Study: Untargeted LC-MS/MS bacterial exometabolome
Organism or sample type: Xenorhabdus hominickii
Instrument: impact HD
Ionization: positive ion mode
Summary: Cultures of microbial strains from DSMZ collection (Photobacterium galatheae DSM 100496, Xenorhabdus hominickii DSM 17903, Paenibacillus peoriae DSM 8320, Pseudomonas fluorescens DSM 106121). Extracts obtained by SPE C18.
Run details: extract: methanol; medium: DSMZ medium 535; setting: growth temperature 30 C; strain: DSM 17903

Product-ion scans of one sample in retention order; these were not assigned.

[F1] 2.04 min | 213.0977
(168.9458 125)
(150.9334 999)
(149.9274 89)
(148.9367 94)
(142.9174 165)
(132.9210 582)
(130.9241 80)
(90.8993 238)
(72.8850 117)
(70.0125 505)

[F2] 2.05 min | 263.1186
(155.0469 33)
(154.0396 52)
(136.0383 100)
(121.0441 69)
(120.0404 999)
(116.0295 230)
(107.0061 122)
(103.0104 114)
(93.0234 22)
(70.0133 83)

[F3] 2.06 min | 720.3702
(720.3704 999)
(623.3141 130)
(606.3074 173)
(605.3037 536)
(577.3065 300)
(450.2284 144)
(253.1084 287)
(235.0963 154)
(217.0927 135)
(110.0289 125)

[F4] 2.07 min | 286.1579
(144.0849 72)
(143.0821 941)
(129.0634 83)
(117.0327 50)
(116.0294 999)
(110.0288 117)
(87.0515 36)
(86.0486 782)
(84.0325 37)
(70.0131 196)

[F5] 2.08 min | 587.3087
(587.3085 298)
(486.2252 54)
(471.2354 44)
(465.2505 72)
(218.0966 117)
(217.0931 999)
(203.0757 55)
(129.0638 101)
(84.0323 77)
(70.0130 49)

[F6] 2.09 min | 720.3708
(720.3713 999)
(623.3134 125)
(606.3069 175)
(605.3045 485)
(577.3080 285)
(450.2273 140)
(253.1080 271)
(235.0955 148)
(217.0936 118)
(110.0288 119)

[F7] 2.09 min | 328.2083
(215.1140 106)
(213.1337 67)
(186.1398 57)
(185.1355 616)
(183.1181 52)
(116.0295 935)
(110.0289 62)
(86.0485 999)
(72.0294 145)
(70.0129 143)

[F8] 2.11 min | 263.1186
(155.0475 26)
(154.0398 42)
(136.0383 72)
(121.0439 69)
(120.0405 999)
(116.0295 232)
(107.0060 86)
(103.0104 132)
(91.0077 20)
(70.0130 74)

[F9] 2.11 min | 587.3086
(587.3082 351)
(465.2510 88)
(458.2379 93)
(424.7094 86)
(332.1313 278)
(223.1309 107)
(218.0957 115)
(217.0933 999)
(203.0757 200)
(129.0635 124)

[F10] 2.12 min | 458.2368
(373.1610 149)
(360.6764 232)
(261.1029 197)
(240.1117 161)
(203.0757 999)
(129.0635 257)
(116.0298 135)
(86.0485 249)
(84.0323 128)
(70.0130 136)

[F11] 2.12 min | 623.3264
(623.3265 999)
(567.2843 155)
(566.7844 220)
(558.0140 143)
(540.0021 429)
(477.9831 131)
(361.1781 250)
(360.6755 555)
(197.1009 132)
(187.1149 183)

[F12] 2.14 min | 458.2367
(360.6753 220)
(261.1025 410)
(240.1118 157)
(229.1310 153)
(203.0757 999)
(197.1007 163)
(129.0637 340)
(116.0295 182)
(86.0486 265)
(84.0327 174)

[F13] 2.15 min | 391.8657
(361.1862 375)
(251.1289 486)
(223.1308 982)
(178.1035 290)
(148.0254 405)
(130.0114 447)
(129.0634 356)
(110.0289 999)
(83.9960 342)
(70.0131 327)

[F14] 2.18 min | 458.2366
(361.1781 249)
(360.6762 618)
(261.1031 999)
(229.1312 620)
(203.0757 759)
(197.1013 390)
(129.0637 519)
(116.0294 418)
(86.0486 259)
(84.0323 214)

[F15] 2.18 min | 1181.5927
(1181.5913 999)
(852.4526 28)
(851.4500 96)
(850.4463 210)
(822.4522 24)
(751.3771 50)
(720.3685 23)
(636.3489 27)
(507.2982 36)
(251.1270 25)

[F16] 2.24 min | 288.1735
(175.0769 117)
(143.0819 238)
(129.0635 289)
(118.0452 193)
(116.0296 217)
(110.0292 61)
(87.0522 55)
(86.0486 999)
(72.0297 75)
(70.0128 62)

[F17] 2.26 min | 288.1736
(175.0773 98)
(143.0820 356)
(129.0634 424)
(118.0456 160)
(116.0292 302)
(110.0279 133)
(87.0529 47)
(86.0486 999)
(72.0292 99)
(70.0132 103)

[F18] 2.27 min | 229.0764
(182.0703 44)
(181.0670 543)
(153.0679 264)
(153.0321 35)
(129.0643 46)
(126.0342 51)
(125.0315 999)
(84.0323 82)
(83.9960 89)
(70.0130 101)

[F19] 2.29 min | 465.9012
(249.0782 211)
(247.0893 999)
(240.1117 270)
(229.1299 288)
(209.0733 179)
(129.0640 647)
(110.0287 713)
(84.0323 676)
(83.9958 120)
(70.0131 179)

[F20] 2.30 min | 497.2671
(240.1483 46)
(231.0926 117)
(230.0897 999)
(213.0609 163)
(156.0500 54)
(155.0474 564)
(133.0224 73)
(127.0476 320)
(110.0293 48)
(70.0132 111)

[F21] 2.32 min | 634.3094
(634.3100 472)
(625.3045 90)
(511.2529 78)
(508.2478 97)
(437.2067 102)
(248.0924 135)
(247.0892 999)
(150.0236 79)
(129.0638 94)
(110.0290 118)

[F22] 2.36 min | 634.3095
(634.3098 360)
(508.2467 86)
(437.2068 99)
(341.1681 252)
(248.0927 137)
(247.0889 999)
(217.0928 81)
(150.0231 79)
(129.0636 108)
(110.0287 127)

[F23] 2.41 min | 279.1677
(256.1447 149)
(230.1259 218)
(212.1133 79)
(210.1337 85)
(130.0658 67)
(129.0635 999)
(116.0292 408)
(86.0485 117)
(84.0325 223)
(70.0130 117)

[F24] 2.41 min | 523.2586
(363.1653 40)
(314.1556 146)
(264.1217 115)
(263.1187 999)
(218.0966 36)
(217.0929 300)
(213.0974 135)
(120.0402 214)
(116.0294 357)
(70.0132 44)

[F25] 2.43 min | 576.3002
(576.3004 141)
(573.3130 115)
(419.7119 142)
(363.1656 254)
(315.1547 168)
(314.1552 938)
(266.1049 214)
(235.0956 129)
(218.0963 100)
(217.0930 999)

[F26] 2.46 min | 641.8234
(641.8239 206)
(573.3132 86)
(485.2355 121)
(397.1557 160)
(380.1612 183)
(363.1656 111)
(315.1586 169)
(314.1555 999)
(269.0871 190)
(217.0931 344)

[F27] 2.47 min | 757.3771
(757.3774 999)
(670.3424 266)
(638.3148 142)
(573.2862 215)
(524.2681 441)
(411.1786 520)
(282.1266 137)
(227.0784 179)
(185.0625 460)
(157.0635 520)

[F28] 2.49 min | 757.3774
(757.3770 999)
(670.3427 299)
(638.3146 161)
(573.2863 236)
(524.2679 481)
(411.1784 572)
(282.1267 160)
(227.0787 208)
(185.0625 546)
(157.0634 612)

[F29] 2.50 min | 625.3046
(625.3055 306)
(623.0315 260)
(622.0286 999)
(618.2994 117)
(490.2361 112)
(419.1954 185)
(391.1959 151)
(248.0917 107)
(247.0891 876)
(244.1069 385)

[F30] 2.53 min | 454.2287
(437.2253 248)
(436.2229 999)
(408.2264 350)
(323.1313 403)
(266.1048 403)
(229.0943 249)
(226.0945 180)
(183.0831 154)
(155.0587 169)
(110.0288 288)

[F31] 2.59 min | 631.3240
(631.3235 774)
(416.2130 291)
(415.2100 999)
(302.1178 104)
(284.1056 484)
(244.1076 296)
(243.1118 163)
(229.1306 150)
(186.0945 241)
(155.0473 237)

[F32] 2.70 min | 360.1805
(245.1069 68)
(229.1310 496)
(217.1085 244)
(214.1014 101)
(213.0977 999)
(121.0439 65)
(120.0404 759)
(116.0293 315)
(104.0094 109)
(70.0131 403)

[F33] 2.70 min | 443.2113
(395.1942 319)
(377.1822 277)
(371.6786 317)
(312.1371 191)
(298.1385 203)
(274.1347 378)
(266.1414 320)
(116.0295 999)
(110.0290 806)
(70.0131 239)

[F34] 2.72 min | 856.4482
(856.4479 231)
(644.3340 347)
(643.3310 999)
(610.3196 129)
(496.2720 252)
(398.2017 107)
(397.1985 495)
(369.2014 165)
(284.1060 501)
(186.0947 86)

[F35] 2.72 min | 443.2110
(395.1940 325)
(377.1826 268)
(371.6790 330)
(298.1384 216)
(274.1345 375)
(266.1411 354)
(217.1080 203)
(116.0294 999)
(110.0290 797)
(70.0131 268)

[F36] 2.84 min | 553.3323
(553.3331 286)
(440.2437 210)
(343.1845 133)
(325.1726 215)
(309.1306 161)
(230.1343 130)
(229.1310 999)
(212.0773 424)
(211.1183 162)
(183.1197 140)

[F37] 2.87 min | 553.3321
(327.1960 199)
(326.1930 999)
(325.1730 110)
(230.1341 125)
(229.1312 986)
(228.1099 83)
(212.0773 136)
(211.1183 73)
(200.1121 246)
(70.0130 88)

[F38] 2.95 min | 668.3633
(441.2461 119)
(440.2434 480)
(343.1842 95)
(326.1567 73)
(309.1313 74)
(230.1339 135)
(229.1311 999)
(212.0773 570)
(201.0961 106)
(184.0784 116)

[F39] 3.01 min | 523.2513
(263.1188 530)
(261.1031 778)
(245.1066 642)
(233.1054 832)
(217.1084 999)
(197.1010 696)
(169.1019 926)
(136.0384 927)
(120.0405 542)
(116.0294 529)

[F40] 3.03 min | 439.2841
(326.1925 150)
(229.1309 272)
(213.1339 122)
(211.1182 845)
(185.1353 191)
(184.1225 118)
(183.1195 999)
(116.0296 286)
(86.0485 224)
(70.0132 194)

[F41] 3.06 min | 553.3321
(360.1796 565)
(327.1959 194)
(326.1930 999)
(263.1190 630)
(230.1337 96)
(229.1310 784)
(228.1109 76)
(200.1122 277)
(126.0157 66)
(70.0129 94)

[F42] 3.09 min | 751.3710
(751.3707 919)
(490.2331 285)
(489.2300 999)
(360.1803 344)
(344.1689 371)
(326.1568 584)
(263.1188 805)
(261.1028 527)
(233.1054 328)
(197.1009 269)

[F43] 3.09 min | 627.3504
(627.3516 592)
(484.2873 275)
(383.2186 999)
(365.2065 304)
(337.2099 340)
(286.1583 411)
(245.1066 363)
(229.1311 876)
(217.1085 490)
(155.0477 467)

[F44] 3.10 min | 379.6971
(344.1693 242)
(268.1461 314)
(245.1066 555)
(229.0942 239)
(227.0787 402)
(217.1085 999)
(199.0805 321)
(171.0814 246)
(143.0821 270)
(70.0129 372)

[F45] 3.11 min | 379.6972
(344.1696 266)
(268.1462 323)
(245.1063 563)
(227.0791 417)
(217.1085 999)
(199.0808 318)
(171.0814 228)
(143.0820 289)
(72.0295 230)
(70.0131 377)

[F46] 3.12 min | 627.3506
(627.3517 957)
(512.2830 419)
(484.2868 503)
(383.2187 890)
(365.2070 569)
(337.2097 597)
(245.1064 451)
(229.1311 999)
(217.1082 583)
(155.0477 755)

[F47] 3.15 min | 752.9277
(690.4415 191)
(689.4377 578)
(653.3641 288)
(588.3026 528)
(453.2397 204)
(437.1969 232)
(344.1689 999)
(340.1486 171)
(229.1314 281)
(215.1140 730)

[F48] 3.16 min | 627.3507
(627.3510 999)
(512.2832 456)
(484.2866 533)
(383.2190 697)
(365.2070 573)
(337.2101 705)
(229.1311 723)
(217.1083 539)
(183.1198 466)
(155.0477 789)

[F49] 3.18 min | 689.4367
(689.4380 408)
(461.2813 191)
(439.2849 269)
(251.1292 472)
(230.1343 127)
(229.1311 999)
(223.1310 386)
(211.1185 102)
(183.1197 84)
(110.0290 143)

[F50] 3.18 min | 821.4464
(607.3091 298)
(581.3652 234)
(550.2855 433)
(437.1958 999)
(409.1998 493)
(385.2344 349)
(338.1211 436)
(272.1412 423)
(215.1138 941)
(169.1020 454)

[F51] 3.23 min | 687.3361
(647.3055 68)
(534.2166 150)
(440.2434 211)
(439.2841 65)
(288.1014 93)
(251.1293 76)
(230.1340 134)
(229.1311 999)
(217.0570 176)
(212.0772 158)

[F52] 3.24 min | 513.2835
(472.2863 143)
(455.2594 313)
(427.2629 127)
(342.1681 258)
(246.0960 122)
(245.0923 999)
(217.1083 118)
(171.1181 305)
(120.0406 117)
(70.0131 110)

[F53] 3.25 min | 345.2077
(252.1317 106)
(251.1293 836)
(229.1311 347)
(224.1339 126)
(223.1309 999)
(183.1199 83)
(178.1036 270)
(110.0289 915)
(86.0483 85)
(70.0130 220)

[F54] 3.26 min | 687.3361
(534.2164 129)
(440.2436 209)
(439.2847 78)
(428.2061 81)
(288.1013 82)
(251.1290 90)
(230.1343 138)
(229.1310 999)
(217.0568 173)
(212.0775 145)

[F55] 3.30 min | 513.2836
(472.2867 149)
(455.2595 310)
(427.2623 134)
(342.1684 266)
(245.0925 999)
(171.1180 309)
(120.0400 130)
(116.0295 278)
(110.0290 131)
(70.0132 154)

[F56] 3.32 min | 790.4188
(790.4192 920)
(530.2952 157)
(408.1823 108)
(384.2217 221)
(383.2186 999)
(286.1585 247)
(261.1032 210)
(233.1051 161)
(229.1311 553)
(155.0476 103)

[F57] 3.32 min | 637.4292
(425.2682 172)
(312.1765 527)
(310.1971 358)
(229.1310 401)
(213.1341 648)
(211.1185 262)
(197.1009 999)
(185.1357 388)
(169.1020 781)
(116.0296 181)

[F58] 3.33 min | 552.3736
(552.3743 132)
(342.2256 56)
(324.2141 110)
(230.1343 126)
(229.1311 999)
(212.1214 62)
(211.1184 499)
(183.1198 329)
(86.0487 57)
(70.0132 77)

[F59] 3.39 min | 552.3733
(552.3738 118)
(342.2257 52)
(324.2135 108)
(230.1342 139)
(229.1309 999)
(212.1214 63)
(211.1182 507)
(183.1196 364)
(86.0483 61)
(70.0130 85)

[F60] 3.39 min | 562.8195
(472.2856 340)
(455.2578 724)
(344.1681 999)
(342.1678 560)
(245.0936 753)
(227.0783 690)
(199.1167 622)
(199.0802 491)
(171.1176 953)
(70.0129 277)

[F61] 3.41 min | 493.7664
(399.1933 512)
(365.2068 488)
(337.2101 752)
(245.1067 463)
(235.1213 548)
(217.1085 425)
(183.1199 378)
(155.0478 424)
(136.0385 760)
(116.0295 999)

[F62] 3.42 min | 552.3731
(552.3732 101)
(342.2253 48)
(324.2139 101)
(230.1344 127)
(229.1311 999)
(212.1216 56)
(211.1183 501)
(183.1197 348)
(86.0487 61)
(70.0131 85)

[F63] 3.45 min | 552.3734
(552.3745 99)
(324.2139 108)
(239.1529 77)
(230.1342 141)
(229.1309 999)
(211.1183 475)
(197.1009 74)
(183.1199 338)
(169.1026 91)
(70.0134 94)

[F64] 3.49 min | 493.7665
(399.1935 486)
(365.2069 411)
(337.2098 679)
(245.1063 408)
(235.1210 478)
(217.1084 393)
(183.1197 365)
(155.0476 412)
(136.0385 733)
(116.0295 999)

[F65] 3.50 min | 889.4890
(889.4893 244)
(887.4730 127)
(628.3537 153)
(627.3508 380)
(384.2210 212)
(383.2186 999)
(263.1189 103)
(245.1060 125)
(229.1310 273)
(217.1082 104)

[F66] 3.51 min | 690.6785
(673.3460 204)
(461.2808 229)
(439.2842 265)
(429.2084 263)
(428.2062 999)
(331.1480 370)
(323.1560 264)
(251.1292 327)
(229.1308 792)
(120.0405 241)

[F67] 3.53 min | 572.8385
(565.3081 46)
(343.1478 48)
(251.1288 75)
(230.1335 127)
(229.1310 999)
(229.0955 48)
(201.0962 75)
(183.1203 58)
(110.0289 85)
(70.0131 81)

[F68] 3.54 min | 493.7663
(399.1928 417)
(365.2061 434)
(337.2095 697)
(245.1070 378)
(235.1212 494)
(217.1084 385)
(183.1200 422)
(155.0481 372)
(136.0386 767)
(116.0294 999)

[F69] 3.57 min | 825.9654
(726.4261 210)
(725.4221 555)
(707.4131 204)
(626.3514 184)
(583.3232 379)
(345.1715 191)
(344.1689 999)
(331.1466 182)
(230.0906 177)
(227.0786 251)

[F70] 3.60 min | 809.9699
(638.3516 48)
(459.2534 36)
(362.1852 33)
(361.1830 228)
(360.1799 999)
(308.1810 21)
(264.1216 36)
(263.1189 224)
(228.1110 29)
(200.1125 39)

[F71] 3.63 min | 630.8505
(583.3229 109)
(453.2369 100)
(342.1686 71)
(340.1479 125)
(245.0913 374)
(230.1340 130)
(229.1312 999)
(187.0787 240)
(173.0978 129)
(70.0129 101)

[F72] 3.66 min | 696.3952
(638.3527 145)
(584.3248 117)
(583.3236 311)
(455.2598 186)
(342.1676 167)
(246.0937 113)
(245.0918 999)
(228.1099 144)
(200.1122 369)
(70.0130 71)

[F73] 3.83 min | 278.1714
(278.1716 446)
(233.1095 901)
(218.0839 751)
(205.0740 574)
(191.0572 999)
(179.0546 356)
(155.0513 447)
(117.0289 686)
(105.0267 552)
(91.0076 436)

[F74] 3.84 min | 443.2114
(395.1917 321)
(377.1829 211)
(371.6783 323)
(274.1342 287)
(266.1412 396)
(217.1077 225)
(129.0639 216)
(116.0295 999)
(110.0291 804)
(70.0133 415)

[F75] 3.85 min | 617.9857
(540.0036 261)
(395.2200 144)
(342.1707 204)
(341.1680 999)
(278.1314 140)
(266.1050 151)
(245.1093 147)
(244.1072 715)
(213.0971 210)
(120.0405 200)

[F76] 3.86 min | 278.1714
(278.1718 401)
(233.1089 795)
(218.0840 688)
(205.0744 493)
(191.0568 999)
(179.0552 374)
(155.0519 396)
(117.0287 650)
(105.0265 561)
(91.0074 460)

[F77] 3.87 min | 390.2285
(278.1396 62)
(277.1362 375)
(245.1429 168)
(231.1257 171)
(189.1177 175)
(188.1145 999)
(133.0466 58)
(132.0428 566)
(120.0403 232)
(105.0267 57)

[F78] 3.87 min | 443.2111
(395.1931 329)
(377.1842 251)
(371.6777 256)
(298.1394 245)
(274.1343 314)
(266.1417 320)
(129.0632 186)
(116.0293 999)
(110.0290 922)
(70.0132 265)

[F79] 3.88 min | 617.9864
(540.0037 279)
(419.7135 152)
(363.1665 143)
(342.1725 225)
(341.1682 999)
(266.1036 148)
(244.1066 803)
(213.0975 226)
(147.0406 123)
(120.0405 300)

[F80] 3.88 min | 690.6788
(673.3428 187)
(485.2344 201)
(429.2070 304)
(428.2061 999)
(331.1469 386)
(323.1566 301)
(269.0862 195)
(229.1302 254)
(226.0946 155)
(120.0405 234)

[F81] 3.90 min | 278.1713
(233.1096 791)
(218.0838 663)
(205.0735 557)
(204.0652 372)
(192.0622 371)
(191.0564 999)
(155.0509 387)
(117.0285 665)
(105.0266 596)
(91.0075 412)

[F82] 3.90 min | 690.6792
(682.3538 158)
(673.3485 158)
(429.2078 244)
(428.2064 999)
(331.1462 359)
(323.1575 193)
(269.0869 186)
(229.1312 212)
(226.0951 177)
(120.0410 184)

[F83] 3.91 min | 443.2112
(395.1926 284)
(377.1840 257)
(371.6790 210)
(298.1399 220)
(274.1339 302)
(266.1411 250)
(217.1089 186)
(116.0296 999)
(110.0288 747)
(70.0132 307)

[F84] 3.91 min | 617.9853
(540.0016 323)
(419.7121 139)
(363.1652 151)
(342.1702 164)
(341.1682 999)
(278.1309 157)
(266.1037 166)
(244.1068 650)
(213.0972 208)
(120.0402 272)

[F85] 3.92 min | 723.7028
(682.3544 207)
(673.3428 291)
(528.2810 334)
(527.2781 999)
(430.2207 223)
(323.1563 393)
(269.0863 237)
(212.1131 202)
(205.0917 438)
(120.0403 221)

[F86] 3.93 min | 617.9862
(540.0024 340)
(419.7109 184)
(363.1655 156)
(342.1712 183)
(341.1681 999)
(296.1426 156)
(266.1050 179)
(244.1068 725)
(213.0979 284)
(120.0407 226)

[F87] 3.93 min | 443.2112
(395.1941 256)
(377.1838 208)
(371.6792 314)
(274.1347 341)
(266.1416 244)
(217.1080 214)
(129.0628 197)
(116.0295 999)
(110.0287 764)
(70.0128 293)

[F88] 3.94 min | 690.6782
(682.8549 172)
(485.2351 185)
(429.2074 285)
(428.2064 999)
(380.1602 169)
(331.1468 470)
(323.1570 262)
(229.1308 250)
(226.0947 190)
(120.0401 247)

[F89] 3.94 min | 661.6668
(397.1545 95)
(395.2196 101)
(380.1615 89)
(342.1721 177)
(341.1683 999)
(278.1309 111)
(269.0862 129)
(245.1084 90)
(244.1068 549)
(120.0409 173)

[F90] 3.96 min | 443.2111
(395.1922 250)
(377.1805 218)
(371.6770 189)
(298.1397 152)
(274.1347 313)
(266.1401 323)
(129.0647 156)
(116.0296 999)
(110.0284 874)
(70.0129 250)

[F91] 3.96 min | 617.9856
(540.0005 320)
(419.7112 134)
(395.2205 144)
(363.1653 147)
(342.1707 184)
(341.1682 999)
(296.1427 127)
(244.1073 678)
(213.0979 162)
(120.0402 228)

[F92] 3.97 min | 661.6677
(485.2364 124)
(397.1557 106)
(395.2167 100)
(342.1709 208)
(341.1677 999)
(278.1308 99)
(269.0868 166)
(245.1086 103)
(244.1069 643)
(120.0406 176)

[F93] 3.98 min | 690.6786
(673.3432 206)
(485.2366 183)
(429.2094 262)
(428.2056 999)
(331.1454 359)
(323.1558 228)
(269.0857 219)
(229.1300 247)
(212.1144 173)
(120.0402 234)

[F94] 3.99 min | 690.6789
(682.3536 163)
(673.3448 187)
(485.2358 160)
(429.2080 251)
(428.2054 999)
(331.1465 404)
(323.1571 246)
(269.0862 211)
(229.1308 243)
(120.0401 273)

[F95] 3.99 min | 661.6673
(395.2191 94)
(380.1611 102)
(342.1712 160)
(341.1685 999)
(296.1431 99)
(278.1312 102)
(269.0874 125)
(245.1065 100)
(244.1075 511)
(120.0404 138)

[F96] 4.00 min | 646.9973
(617.3322 184)
(616.8322 219)
(429.2077 204)
(428.2057 999)
(419.7132 244)
(363.1642 250)
(331.1473 400)
(323.1557 260)
(226.0933 222)
(120.0404 285)

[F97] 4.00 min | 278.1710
(278.1715 518)
(233.1093 959)
(218.0841 658)
(205.0737 680)
(204.0662 480)
(191.0572 999)
(155.0514 499)
(117.0285 803)
(105.0270 494)
(91.0074 549)

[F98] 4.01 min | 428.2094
(397.1549 653)
(380.6617 381)
(380.1620 867)
(363.1673 370)
(302.1274 372)
(269.0867 999)
(266.1066 333)
(217.0934 728)
(110.0291 639)
(70.0130 466)

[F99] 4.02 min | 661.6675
(397.1548 105)
(342.1716 184)
(341.1686 999)
(296.1436 94)
(278.1317 93)
(269.0873 129)
(245.1076 108)
(244.1067 579)
(147.0411 92)
(120.0404 158)

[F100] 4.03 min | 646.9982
(617.3337 239)
(429.2088 215)
(428.2055 999)
(419.7125 371)
(363.1683 220)
(331.1462 438)
(323.1574 276)
(266.1043 286)
(226.0945 299)
(120.0415 333)

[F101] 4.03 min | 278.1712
(233.1097 931)
(218.0847 705)
(205.0738 611)
(204.0660 529)
(191.0574 999)
(178.0469 489)
(155.0520 640)
(117.0289 652)
(105.0269 527)
(91.0078 603)

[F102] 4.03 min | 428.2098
(397.1548 760)
(380.1593 811)
(363.1649 499)
(302.1285 376)
(269.0872 999)
(266.1055 403)
(217.0943 713)
(110.0287 719)
(101.0267 318)
(70.0133 579)

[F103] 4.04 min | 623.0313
(623.0323 999)
(558.0142 285)
(540.0026 863)
(477.9831 318)
(475.9864 179)
(455.9799 164)
(415.9625 97)
(413.9680 109)
(393.9599 174)
(331.9396 92)

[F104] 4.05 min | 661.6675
(485.2362 104)
(397.1563 98)
(342.1700 193)
(341.1688 999)
(278.1301 105)
(269.0871 138)
(245.1067 113)
(244.1068 605)
(147.0409 95)
(120.0400 164)

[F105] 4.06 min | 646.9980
(628.2991 175)
(429.2081 200)
(428.2067 999)
(419.7114 216)
(363.1647 174)
(331.1466 353)
(323.1543 195)
(266.1048 255)
(226.0941 189)
(120.0407 345)

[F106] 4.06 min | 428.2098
(397.1572 686)
(380.6599 306)
(380.1609 779)
(363.1664 551)
(302.1270 374)
(269.0861 999)
(266.1054 496)
(217.0929 678)
(110.0289 748)
(70.0131 593)

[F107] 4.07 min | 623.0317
(623.0320 999)
(558.0148 281)
(541.0068 77)
(540.0026 770)
(477.9825 302)
(475.9868 164)
(455.9794 101)
(415.9619 108)
(413.9674 109)
(393.9586 116)

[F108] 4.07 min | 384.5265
(363.1654 568)
(315.1375 244)
(266.1058 735)
(259.1152 342)
(235.0956 248)
(217.0936 310)
(155.0594 327)
(110.0291 999)
(101.0269 320)
(70.0129 370)

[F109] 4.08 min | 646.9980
(429.2092 211)
(428.2065 999)
(419.7118 208)
(363.1655 188)
(331.1460 410)
(323.1556 255)
(278.1329 208)
(266.1057 235)
(226.0947 227)
(120.0402 369)

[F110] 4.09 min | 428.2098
(397.1566 691)
(380.6633 465)
(380.1604 999)
(363.1666 604)
(302.1284 622)
(269.0871 992)
(266.1041 423)
(217.0933 914)
(110.0293 923)
(70.0133 745)

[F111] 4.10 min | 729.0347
(528.2839 257)
(527.2791 999)
(430.2225 335)
(323.1563 407)
(295.1577 206)
(229.1302 266)
(226.0953 251)
(212.1155 232)
(205.0918 472)
(120.0399 414)

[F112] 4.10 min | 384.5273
(363.1681 584)
(266.1059 863)
(259.1156 523)
(235.0950 372)
(217.0944 357)
(155.0579 573)
(110.0291 999)
(101.0275 254)
(83.9960 247)
(70.0135 379)

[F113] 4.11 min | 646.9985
(617.3337 237)
(616.8292 227)
(429.2080 279)
(428.2068 999)
(419.7107 308)
(363.1641 228)
(331.1480 391)
(323.1562 212)
(266.1051 303)
(120.0396 398)

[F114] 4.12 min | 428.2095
(397.1554 697)
(380.6639 440)
(380.1604 885)
(363.1658 466)
(302.1315 386)
(269.0866 999)
(266.1038 468)
(217.0936 790)
(110.0287 609)
(70.0135 438)

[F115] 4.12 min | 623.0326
(623.0322 999)
(558.0150 291)
(541.0060 83)
(540.0029 844)
(477.9832 310)
(475.9869 207)
(455.9805 147)
(415.9639 121)
(413.9670 104)
(393.9624 147)

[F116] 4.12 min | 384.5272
(363.1658 497)
(315.1380 399)
(266.1051 999)
(259.1154 407)
(235.0941 384)
(217.0934 505)
(155.0585 555)
(110.0289 919)
(101.0267 431)
(70.0133 528)

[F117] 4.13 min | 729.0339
(528.2847 246)
(527.2776 999)
(395.2161 207)
(323.1578 334)
(229.1294 250)
(226.0960 201)
(212.1140 207)
(205.0902 405)
(120.0402 234)
(70.0134 188)

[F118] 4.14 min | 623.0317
(623.0318 999)
(558.0151 314)
(540.0035 716)
(477.9834 292)
(475.9861 159)
(455.9798 127)
(415.9610 95)
(413.9660 116)
(393.9603 176)
(331.9371 83)
